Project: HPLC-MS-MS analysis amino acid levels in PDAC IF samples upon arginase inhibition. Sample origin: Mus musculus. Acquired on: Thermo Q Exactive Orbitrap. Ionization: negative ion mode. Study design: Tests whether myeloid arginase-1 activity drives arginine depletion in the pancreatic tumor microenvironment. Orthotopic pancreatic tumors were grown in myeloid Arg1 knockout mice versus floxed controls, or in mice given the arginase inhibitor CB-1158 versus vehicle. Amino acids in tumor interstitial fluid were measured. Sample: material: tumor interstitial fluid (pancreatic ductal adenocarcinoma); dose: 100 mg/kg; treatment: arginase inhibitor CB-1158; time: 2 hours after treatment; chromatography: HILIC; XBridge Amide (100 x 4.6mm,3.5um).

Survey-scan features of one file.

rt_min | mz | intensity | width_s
8.14 | 95.0138 | 2.7e5 | 12
8.14 | 371.0836 | 2.7e5 | 15
8.14 | 159.0662 | 2.3e5 | 21
8.14 | 148.0333 | 2.3e5 | 16
8.14 | 207.0509 | 2.2e5 | 22
8.14 | 204.0336 | 2.1e5 | 7
8.14 | 222.0617 | 2.1e5 | 13
8.14 | 83.0142 | 2.0e5 | 13
8.14 | 139.0262 | 2.0e5 | 9
8.14 | 256.2363 | 1.9e5 | 73
8.14 | 279.2330 | 1.9e5 | 108
8.14 | 277.0510 | 1.8e5 | 13
8.14 | 341.1094 | 1.5e5 | 7
8.14 | 222.1111 | 1.4e5 | 9
8.14 | 116.9287 | 1.3e5 | 28
8.14 | 283.0299 | 1.3e5 | 12
8.14 | 156.9978 | 1.1e5 | 14
8.14 | 264.9978 | 1.1e5 | 7
8.14 | 107.0349 | 1.0e5 | 12
8.14 | 277.0333 | 1.0e5 | 13
8.14 | 97.0293 | 8.1e4 | 13
8.14 | 126.0559 | 6.9e4 | 52
8.14 | 178.8037 | 6.9e4 | 9
8.14 | 217.0125 | 6.3e4 | 12
8.14 | 304.0828 | 5.8e4 | 12
8.14 | 359.0481 | 5.6e4 | 7
8.14 | 157.0117 | 4.8e4 | 23
8.14 | 206.0673 | 4.5e4 | 15
8.14 | 213.5710 | 4.4e4 | 12
8.14 | 216.9439 | 4.4e4 | 12
8.14 | 180.1778 | 3.3e4 | 9
8.17 | 215.0243 | 3.4e5 | 15
8.17 | 221.0666 | 2.6e5 | 22
8.17 | 179.0497 | 2.3e5 | 12
8.17 | 238.0935 | 2.0e5 | 13
8.17 | 99.0450 | 1.6e5 | 10
8.17 | 215.0158 | 1.1e5 | 15
8.17 | 175.0250 | 1.1e5 | 13
8.17 | 183.0159 | 7.8e4 | 9
8.17 | 224.9796 | 7.7e4 | 6
